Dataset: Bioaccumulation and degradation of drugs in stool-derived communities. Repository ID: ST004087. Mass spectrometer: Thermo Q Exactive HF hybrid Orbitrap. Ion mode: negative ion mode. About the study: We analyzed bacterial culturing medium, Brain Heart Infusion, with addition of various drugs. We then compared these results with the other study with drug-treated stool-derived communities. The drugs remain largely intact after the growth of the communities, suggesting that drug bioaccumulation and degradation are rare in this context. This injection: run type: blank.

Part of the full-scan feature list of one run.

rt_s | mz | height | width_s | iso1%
130 | 184.007 | 2.7e4 | 2 | -
130 | 127.039 | 2.6e4 | 2 | -
130 | 172.957 | 1.0e5 | 10 | -
130 | 326.903 | 7.9e4 | 28 | -
130 | 398.794 | 5.8e4 | 16 | -
130 | 139.998 | 4.3e4 | 12 | -
130 | 130.114 | 3.8e4 | 56 | -
130 | 190.881 | 3.3e4 | 2 | -
130 | 351.028 | 3.3e4 | 7 | -
130 | 307.856 | 2.5e4 | 3 | -
130 | 127.014 | 2.2e4 | 3 | -
130 | 150.915 | 2.2e4 | 1 | -
131 | 174.956 | 6.5e4 | 5 | -
131 | 179.902 | 4.0e4 | 8 | -
131 | 377.842 | 2.6e4 | 3 | -
131 | 78.958 | 2.3e4 | 3 | -
131 | 230.882 | 1.2e5 | 19 | -
131 | 104.953 | 5.4e4 | 10 | -
131 | 173.045 | 4.6e4 | 2 | -
131 | 168.836 | 2.3e4 | 3 | -
132 | 339.838 | 8.3e4 | 27 | -
132 | 366.784 | 4.2e4 | 4 | -
132 | 388.766 | 3.4e4 | 7 | -
132 | 215.009 | 2.4e4 | 6 | -
132 | 141.867 | 2.7e5 | 5 | -
132 | 191.855 | 2.4e5 | 2 | -
132 | 143.864 | 1.7e5 | 7 | -
132 | 130.957 | 1.0e5 | 11 | -
132 | 178.904 | 5.9e4 | 11 | -
132 | 141.030 | 3.1e4 | 4 | -
132 | 308.770 | 4.7e4 | 2 | -
133 | 96.969 | 2.3e5 | 29 | -
133 | 267.848 | 1.4e5 | 4 | -
133 | 299.919 | 1.0e5 | 5 | -
133 | 263.889 | 9.7e4 | 5 | -
133 | 170.944 | 9.7e4 | 7 | -
133 | 188.954 | 6.9e4 | 2 | -
133 | 135.920 | 6.1e4 | 2 | -
133 | 150.001 | 4.7e4 | 3 | -
133 | 223.029 | 2.4e5 | 3 | -
133 | 119.946 | 2.4e5 | 5 | -
133 | 221.903 | 2.4e5 | 3 | -
133 | 225.026 | 2.3e5 | 2 | -
133 | 174.839 | 2.0e5 | 3 | -
133 | 130.995 | 1.8e5 | 3 | -
133 | 154.928 | 1.5e5 | 3 | -
133 | 199.855 | 1.1e5 | 3 | -
133 | 164.873 | 1.1e5 | 4 | -
133 | 176.836 | 1.1e5 | 2 | -
133 | 220.798 | 9.8e4 | 3 | -
133 | 63.956 | 8.3e4 | 3 | -
133 | 64.455 | 7.7e4 | 3 | -
133 | 246.913 | 7.7e4 | 2 | -
133 | 285.000 | 6.8e4 | 10 | -
133 | 234.851 | 6.4e4 | 3 | -
133 | 227.023 | 6.2e4 | 2 | -
133 | 172.941 | 4.8e4 | 5 | -
133 | 64.955 | 4.1e4 | 2 | -
133 | 64.954 | 3.7e4 | 2 | -
133 | 112.003 | 3.5e4 | 3 | -
134 | 110.898 | 2.7e5 | 3 | -
134 | 70.945 | 2.6e5 | 3 | -
134 | 159.845 | 2.6e5 | 3 | -
134 | 179.840 | 2.3e5 | 3 | -
134 | 96.921 | 2.3e5 | 3 | -
134 | 181.837 | 2.2e5 | 3 | -
134 | 209.833 | 2.2e5 | 2 | -
134 | 150.886 | 2.0e5 | 3 | -
134 | 155.865 | 1.9e5 | 2 | -
134 | 203.799 | 1.7e5 | 3 | -
134 | 125.872 | 1.7e5 | 3 | -
134 | 152.883 | 1.7e5 | 3 | -
134 | 72.942 | 1.7e5 | 3 | -
134 | 164.796 | 1.6e5 | 4 | -
134 | 199.752 | 1.6e5 | 3 | -
134 | 215.868 | 1.4e5 | 3 | -
134 | 134.894 | 1.4e5 | 3 | -
134 | 346.671 | 1.1e5 | 2 | -
134 | 217.865 | 1.1e5 | 3 | -
134 | 64.454 | 9.8e4 | 3 | -
134 | 121.943 | 9.0e4 | 5 | -
134 | 282.985 | 8.1e4 | 3 | -
134 | 168.857 | 8.1e4 | 3 | -
134 | 80.974 | 8.1e4 | 3 | -
134 | 63.955 | 8.0e4 | 3 | -
134 | 177.912 | 7.9e4 | 3 | -
134 | 156.925 | 7.9e4 | 3 | -
134 | 213.078 | 7.5e4 | 7 | -
134 | 210.842 | 7.5e4 | 2 | -
134 | 275.824 | 7.2e4 | 2 | -
134 | 244.916 | 7.1e4 | 2 | -
134 | 280.988 | 6.9e4 | 2 | -
134 | 119.907 | 3.7e4 | 4 | -
134 | 213.879 | 1.9e5 | 5 | -
134 | 223.900 | 1.5e5 | 3 | -
134 | 163.897 | 1.1e5 | 3 | -
134 | 232.854 | 1.0e5 | 4 | -
134 | 223.839 | 8.3e4 | 3 | -
134 | 222.842 | 7.7e4 | 4 | -
134 | 160.270 | 6.3e4 | 4 | -
134 | 215.033 | 6.1e4 | 6 | -
134 | 163.424 | 6.0e4 | 4 | -
134 | 161.416 | 5.8e4 | 3 | -
134 | 162.256 | 4.5e4 | 4 | -
134 | 132.946 | 4.2e4 | 4 | -
135 | 299.866 | 2.5e5 | 4 | -
135 | 265.851 | 2.1e5 | 4 | -
135 | 261.892 | 1.5e5 | 4 | -
135 | 164.875 | 1.5e5 | 5 | -
135 | 220.853 | 1.2e5 | 5 | -
135 | 301.863 | 8.9e4 | 3 | -
135 | 222.850 | 8.3e4 | 6 | -
135 | 159.065 | 6.9e4 | 4 | -
135 | 239.852 | 6.8e4 | 4 | -
135 | 201.124 | 6.3e4 | 33 | -
135 | 333.838 | 6.2e4 | 3 | -
135 | 130.084 | 6.1e4 | 4 | -
135 | 184.876 | 6.1e4 | 5 | -
135 | 313.032 | 4.3e4 | 7 | -
135 | 110.024 | 3.7e4 | 20 | -
135 | 217.850 | 3.7e4 | 2 | -
135 | 319.827 | 1.4e5 | 5 | -
135 | 124.040 | 1.4e5 | 45 | -
135 | 91.019 | 1.0e5 | 7 | -
135 | 215.877 | 7.8e4 | 5 | -
135 | 183.848 | 5.6e4 | 2 | -
135 | 313.838 | 5.2e4 | 4 | -
135 | 200.092 | 4.6e4 | 2 | -
135 | 185.865 | 2.6e5 | 2 | -
135 | 240.855 | 2.5e5 | 2 | -
135 | 143.864 | 1.8e5 | 3 | -
135 | 173.926 | 9.0e4 | 7 | -
135 | 168.875 | 8.7e4 | 2 | -
135 | 136.893 | 5.2e4 | 8 | -
135 | 291.008 | 4.7e4 | 7 | -
135 | 130.059 | 4.5e4 | 11 | -
135 | 205.009 | 4.5e4 | 3 | -
136 | 102.956 | 1.8e5 | 8 | -
136 | 230.882 | 1.3e5 | 3 | -
136 | 174.864 | 1.0e5 | 4 | -
136 | 375.845 | 1.0e5 | 3 | -
136 | 165.074 | 8.8e4 | 36 | -
136 | 104.953 | 7.0e4 | 7 | -
136 | 316.874 | 6.2e4 | 2 | -
136 | 259.001 | 5.0e4 | 6 | -
136 | 175.001 | 4.2e4 | 15 | -
136 | 123.008 | 4.2e4 | 8 | -
136 | 112.980 | 6.6e4 | 3 | -
136 | 248.960 | 6.3e4 | 6 | -
136 | 331.022 | 4.4e4 | 5 | -
136 | 114.933 | 3.1e4 | 3 | -
137 | 355.020 | 3.7e4 | 3 | -
137 | 111.006 | 2.4e4 | 12 | -
137 | 140.985 | 2.6e5 | 5 | -
137 | 197.963 | 1.3e5 | 6 | -
137 | 138.987 | 4.7e4 | 10 | -
137 | 334.060 | 4.7e4 | 2 | -
137 | 96.008 | 3.4e4 | 13 | -
137 | 297.020 | 3.2e4 | 6 | -
137 | 146.024 | 2.9e4 | 3 | -
137 | 130.115 | 2.9e4 | 2 | -
137 | 351.008 | 2.9e4 | 4 | -
137 | 286.996 | 2.7e4 | 4 | -
137 | 221.024 | 2.4e4 | 3 | -
137 | 363.028 | 2.2e4 | 2 | -
137 | 344.016 | 2.4e5 | 2 | 26
137 | 232.931 | 2.1e5 | 2 | 20
137 | 207.107 | 1.8e5 | 2 | -
137 | 333.987 | 1.5e5 | 2 | -
137 | 266.073 | 1.5e5 | 2 | -
137 | 517.160 | 1.1e5 | 1 | -
137 | 335.984 | 1.0e5 | 2 | -
137 | 439.218 | 8.7e4 | 1 | -
137 | 507.131 | 8.4e4 | 1 | -
137 | 282.047 | 7.7e4 | 2 | -
137 | 412.003 | 7.5e4 | 2 | -
137 | 304.102 | 6.9e4 | 1 | -
137 | 194.988 | 6.9e4 | 5 | -
137 | 344.089 | 6.6e4 | 2 | -
137 | 353.038 | 6.3e4 | 2 | -
137 | 268.070 | 5.6e4 | 1 | -
137 | 352.049 | 4.8e4 | 2 | -
137 | 360.063 | 4.7e4 | 2 | -
137 | 191.013 | 4.3e4 | 6 | -
137 | 317.006 | 4.3e4 | 5 | -
137 | 275.095 | 4.3e4 | 2 | -
137 | 188.941 | 4.1e4 | 3 | -
137 | 284.044 | 3.9e4 | 2 | -
137 | 438.006 | 3.7e4 | 2 | -
137 | 152.996 | 3.3e4 | 12 | -
137 | 319.039 | 3.1e4 | 6 | -
137 | 291.200 | 3.1e4 | 4 | -
137 | 283.004 | 3.1e4 | 3 | -
137 | 235.909 | 3.1e4 | 5 | -
137 | 371.034 | 3.1e4 | 2 | -
137 | 142.995 | 2.9e4 | 4 | -
137 | 307.003 | 2.6e4 | 3 | -
137 | 156.030 | 2.2e4 | 4 | -
138 | 292.076 | 1.8e5 | 2 | 17
138 | 422.032 | 1.3e5 | 2 | 15
138 | 229.937 | 1.0e5 | 3 | -
138 | 273.891 | 8.1e4 | 6 | -
138 | 223.020 | 6.2e4 | 6 | -
138 | 175.981 | 4.2e4 | 3 | -
138 | 236.999 | 3.9e4 | 11 | -
138 | 238.978 | 3.9e4 | 3 | -
138 | 337.030 | 3.7e4 | 18 | -
138 | 286.912 | 3.7e4 | 2 | -
138 | 209.934 | 3.4e4 | 3 | -
138 | 239.015 | 3.4e4 | 7 | -
138 | 449.025 | 3.3e4 | 2 | -
138 | 157.069 | 3.3e4 | 11 | -
138 | 323.014 | 3.2e4 | 5 | -
138 | 251.021 | 3.2e4 | 3 | -
138 | 129.936 | 2.7e4 | 4 | -
138 | 174.828 | 2.7e4 | 8 | -
138 | 125.005 | 2.7e4 | 4 | -
138 | 253.031 | 2.3e4 | 4 | -
138 | 109.010 | 2.2e4 | 2 | -
138 | 189.018 | 2.1e4 | 3 | -
138 | 209.004 | 8.7e4 | 7 | -
138 | 255.026 | 4.8e4 | 5 | -
138 | 208.973 | 4.5e4 | 8 | -
138 | 549.957 | 4.3e4 | 2 | -
138 | 139.998 | 4.3e4 | 9 | -
138 | 136.040 | 3.5e4 | 12 | -
138 | 321.018 | 3.4e4 | 16 | -
138 | 68.013 | 2.4e4 | 9 | -
138 | 247.002 | 2.4e4 | 2 | -
138 | 269.005 | 2.3e4 | 5 | -
138 | 157.011 | 2.1e4 | 4 | -
138 | 333.018 | 3.5e4 | 6 | -
138 | 349.013 | 3.4e4 | 11 | -
138 | 167.090 | 3.4e4 | 2 | -
138 | 325.184 | 2.9e4 | 4 | -
138 | 211.102 | 2.5e4 | 1 | -
139 | 118.930 | 3.9e4 | 5 | -
139 | 200.998 | 3.1e4 | 4 | -
139 | 332.849 | 2.6e4 | 2 | -
139 | 341.005 | 2.1e4 | 3 | -
139 | 264.947 | 3.6e4 | 6 | -
139 | 414.768 | 3.3e4 | 6 | -
139 | 196.947 | 3.1e4 | 3 | -
139 | 241.910 | 2.9e4 | 2 | -
139 | 163.014 | 2.9e4 | 3 | -
139 | 205.029 | 2.9e4 | 8 | -
139 | 265.989 | 2.8e4 | 5 | -
139 | 186.113 | 2.3e4 | 4 | -
139 | 127.014 | 2.3e4 | 7 | -
139 | 126.019 | 2.2e4 | 3 | -
140 | 276.018 | 7.4e4 | 8 | -
140 | 129.975 | 5.5e4 | 7 | -
140 | 316.833 | 3.6e4 | 4 | -
140 | 181.899 | 4.4e4 | 6 | -
140 | 331.933 | 3.9e4 | 12 | -
140 | 462.805 | 2.8e4 | 3 | -
140 | 113.008 | 1.6e5 | 3 | -
140 | 162.878 | 1.1e5 | 4 | -
140 | 262.854 | 8.4e4 | 9 | -
140 | 91.019 | 7.6e4 | 6 | -
140 | 386.873 | 4.8e4 | 10 | -
140 | 179.902 | 4.5e4 | 7 | -
140 | 171.871 | 4.2e4 | 5 | -
140 | 453.861 | 3.4e4 | 3 | -
140 | 159.878 | 2.3e4 | 3 | -
141 | 248.887 | 1.3e5 | 6 | -
141 | 249.095 | 9.5e4 | 2 | -
141 | 265.877 | 9.5e4 | 5 | -
141 | 130.874 | 7.8e4 | 7 | -
141 | 207.931 | 6.1e4 | 12 | -
141 | 187.907 | 3.8e4 | 8 | -
141 | 309.892 | 3.8e4 | 13 | -
141 | 322.775 | 3.7e4 | 6 | -
141 | 189.905 | 2.7e4 | 4 | -
141 | 238.869 | 2.5e4 | 5 | -
141 | 168.887 | 2.4e4 | 5 | -
141 | 237.035 | 2.3e4 | 5 | -
141 | 239.066 | 1.0e5 | 2 | -
141 | 366.784 | 6.1e4 | 6 | -
141 | 326.862 | 4.8e4 | 6 | -
141 | 375.816 | 4.6e4 | 6 | -
141 | 409.824 | 4.1e4 | 12 | -
141 | 190.858 | 4.0e4 | 6 | -
141 | 242.852 | 3.7e4 | 5 | -
141 | 189.809 | 3.6e4 | 4 | -
141 | 178.883 | 3.3e4 | 7 | -
141 | 380.809 | 2.5e4 | 6 | -
141 | 183.848 | 2.2e4 | 3 | -
141 | 251.015 | 2.2e4 | 3 | -
141 | 149.024 | 2.2e4 | 4 | -
142 | 385.874 | 2.5e5 | 11 | -
142 | 214.880 | 2.0e5 | 7 | -
142 | 92.919 | 1.3e5 | 9 | -
142 | 94.980 | 1.2e5 | 17 | -
142 | 160.806 | 8.9e4 | 2 | -
142 | 186.865 | 4.8e4 | 10 | -
142 | 94.916 | 4.7e4 | 8 | -
142 | 134.914 | 4.5e4 | 9 | -
142 | 321.904 | 3.6e4 | 4 | -
142 | 328.827 | 3.0e4 | 6 | -
142 | 145.861 | 2.7e4 | 4 | -
142 | 378.810 | 1.3e5 | 7 | -
142 | 398.794 | 9.7e4 | 8 | -
142 | 220.988 | 7.7e4 | 5 | -
142 | 124.885 | 5.5e4 | 4 | -
142 | 153.899 | 5.3e4 | 8 | -
142 | 232.878 | 4.9e4 | 11 | -
142 | 388.766 | 3.6e4 | 5 | -
142 | 249.019 | 3.4e4 | 8 | -
142 | 379.782 | 2.8e4 | 5 | -
142 | 306.773 | 2.3e4 | 2 | -
142 | 197.889 | 1.6e5 | 9 | -
142 | 320.778 | 6.3e4 | 4 | -
142 | 368.781 | 4.2e4 | 6 | -
142 | 264.851 | 3.7e4 | 8 | -
142 | 275.906 | 3.3e4 | 9 | -
142 | 364.872 | 2.8e4 | 6 | -
142 | 394.817 | 2.7e4 | 6 | -
142 | 173.093 | 2.3e4 | 6 | -
142 | 150.915 | 2.1e4 | 4 | -
143 | 330.807 | 2.2e5 | 7 | -
143 | 138.906 | 1.7e5 | 9 | -
143 | 112.980 | 6.7e4 | 2 | -
143 | 476.738 | 4.8e4 | 5 | -
143 | 119.054 | 3.2e4 | 6 | -
143 | 186.077 | 2.4e4 | 3 | -
143 | 216.877 | 6.4e4 | 7 | -
143 | 199.886 | 6.2e4 | 8 | -
143 | 454.829 | 3.9e4 | 6 | -
143 | 400.792 | 3.5e4 | 7 | -
143 | 348.818 | 3.2e4 | 4 | -
143 | 281.854 | 2.7e4 | 5 | -
143 | 224.909 | 2.6e4 | 5 | -
143 | 238.916 | 2.2e4 | 3 | -
143 | 332.804 | 8.3e4 | 6 | -
143 | 84.008 | 5.0e4 | 15 | -
143 | 467.787 | 3.4e4 | 6 | -
143 | 262.002 | 3.2e4 | 8 | -
143 | 126.019 | 2.8e4 | 6 | -
143 | 416.818 | 2.5e4 | 3 | -
143 | 472.761 | 2.4e4 | 3 | -
143 | 462.805 | 2.1e4 | 2 | -
144 | 326.830 | 1.0e5 | 7 | -
144 | 145.941 | 8.3e4 | 12 | -
144 | 190.975 | 8.0e4 | 3 | -
144 | 502.761 | 7.4e4 | 5 | -
144 | 307.856 | 7.0e4 | 7 | -
144 | 147.938 | 6.4e4 | 9 | -
144 | 417.805 | 4.3e4 | 10 | -
144 | 137.986 | 4.2e4 | 10 | -
144 | 387.870 | 3.3e4 | 10 | -
144 | 184.007 | 2.7e4 | 7 | -
144 | 308.864 | 2.5e4 | 6 | -
144 | 457.799 | 2.3e4 | 2 | -
144 | 586.692 | 2.2e4 | 2 | -
144 | 86.024 | 2.1e4 | 4 | -
144 | 144.943 | 1.9e5 | 9 | -
144 | 189.931 | 1.7e5 | 12 | -
144 | 486.767 | 1.4e5 | 5 | -
144 | 358.847 | 1.3e5 | 6 | -
144 | 390.837 | 7.0e4 | 7 | -
144 | 334.864 | 5.6e4 | 4 | -
144 | 518.738 | 4.3e4 | 3 | -
144 | 335.862 | 3.5e4 | 8 | -
144 | 488.767 | 2.7e4 | 4 | -
144 | 339.868 | 2.2e4 | 2 | -
144 | 207.918 | 1.7e5 | 11 | -
144 | 385.845 | 1.1e5 | 5 | -
144 | 87.924 | 1.1e5 | 9 | -
144 | 374.817 | 4.6e4 | 6 | -
144 | 342.824 | 4.2e4 | 8 | -
144 | 406.828 | 3.9e4 | 12 | -
144 | 273.883 | 3.4e4 | 7 | -
144 | 331.807 | 3.3e4 | 7 | -
144 | 69.006 | 3.0e4 | 10 | -
144 | 484.771 | 2.9e4 | 3 | -
144 | 160.061 | 2.7e4 | 9 | -
144 | 100.904 | 2.5e4 | 2 | -
144 | 399.835 | 2.5e4 | 2 | -
145 | 196.894 | 1.0e5 | 12 | -
145 | 338.841 | 9.4e4 | 5 | -
145 | 482.790 | 7.9e4 | 4 | -
145 | 424.797 | 7.1e4 | 7 | -
145 | 408.785 | 5.7e4 | 6 | -
145 | 328.812 | 4.5e4 | 6 | -
145 | 277.184 | 3.5e4 | 7 | -
145 | 291.200 | 3.3e4 | 7 | -
145 | 440.795 | 3.2e4 | 4 | -
145 | 333.018 | 2.7e4 | 3 | -
145 | 105.935 | 2.6e4 | 7 | -
145 | 403.832 | 2.4e4 | 4 | -
145 | 233.924 | 2.4e4 | 4 | -
145 | 242.900 | 2.3e4 | 9 | -
145 | 384.846 | 2.2e5 | 5 | -
145 | 418.814 | 1.6e5 | 4 | 18
145 | 140.985 | 7.4e4 | 5 | -
145 | 159.029 | 6.3e4 | 2 | -
145 | 242.907 | 6.2e4 | 4 | -
145 | 163.928 | 5.4e4 | 7 | -
145 | 103.919 | 5.3e4 | 13 | -
